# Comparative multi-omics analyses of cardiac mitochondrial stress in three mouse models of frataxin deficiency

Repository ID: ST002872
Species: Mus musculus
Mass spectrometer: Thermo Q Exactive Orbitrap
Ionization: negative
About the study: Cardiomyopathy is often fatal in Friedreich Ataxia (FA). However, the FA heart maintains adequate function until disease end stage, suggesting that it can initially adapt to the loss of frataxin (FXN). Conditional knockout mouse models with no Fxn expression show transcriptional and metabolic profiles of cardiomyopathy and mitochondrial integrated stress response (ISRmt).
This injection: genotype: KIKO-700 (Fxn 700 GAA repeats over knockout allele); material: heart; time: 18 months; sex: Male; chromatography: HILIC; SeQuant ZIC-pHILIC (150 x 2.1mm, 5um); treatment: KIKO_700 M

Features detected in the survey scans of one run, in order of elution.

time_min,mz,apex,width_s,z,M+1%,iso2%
6.98,344.132,8.7e4,16,-,-,-
6.98,668.361,4.1e4,9,-,-,-
6.98,134.074,2.9e4,14,-,-,-
6.98,130.128,2.7e4,9,-,-,-
6.98,465.245,2.7e4,10,-,-,-
6.98,670.340,2.3e4,10,-,-,-
6.98,284.111,2.1e4,14,-,-,-
6.98,187.061,2.1e4,19,-,-,-
6.98,370.079,2.0e4,14,-,-,-
6.98,273.182,1.8e4,6,-,-,-
6.98,220.119,1.7e4,9,-,-,-
6.98,549.227,1.7e4,9,-,-,-
6.98,188.046,1.6e4,15,-,-,-
6.98,152.071,1.5e4,49,-,-,-
6.98,429.050,1.5e4,44,-,-,-
6.98,241.063,1.3e4,9,-,-,-
7.00,169.098,1.2e5,12,-,-,-
7.00,272.099,4.5e4,16,-,-,-
7.00,239.067,4.1e4,15,-,-,-
7.00,420.119,3.1e4,16,-,-,-
7.00,188.093,2.8e4,25,-,-,-
7.00,137.010,2.7e4,91,-,-,-
7.00,154.037,2.5e4,19,-,-,-
7.00,547.248,2.4e4,13,-,-,-
7.00,304.104,2.3e4,5,-,-,-
7.00,186.077,2.0e4,23,-,-,-
7.00,170.080,1.9e4,12,-,-,-
7.00,333.203,1.8e4,6,-,-,-
7.00,232.046,1.7e4,103,-,-,-
7.00,263.111,1.6e4,10,-,-,-
7.00,76.012,1.4e4,26,-,-,-
7.00,206.046,1.3e4,10,-,-,-
7.02,160.061,1.5e5,11,-,-,-
7.02,218.140,1.2e5,14,1,14,-
7.02,325.107,9.0e4,12,-,-,-
7.02,199.049,3.9e4,11,-,-,-
7.02,208.028,2.7e4,11,-,-,-
7.02,226.075,2.3e4,6,-,-,-
7.02,223.093,2.3e4,10,-,-,-
7.02,149.946,2.1e4,102,-,-,-
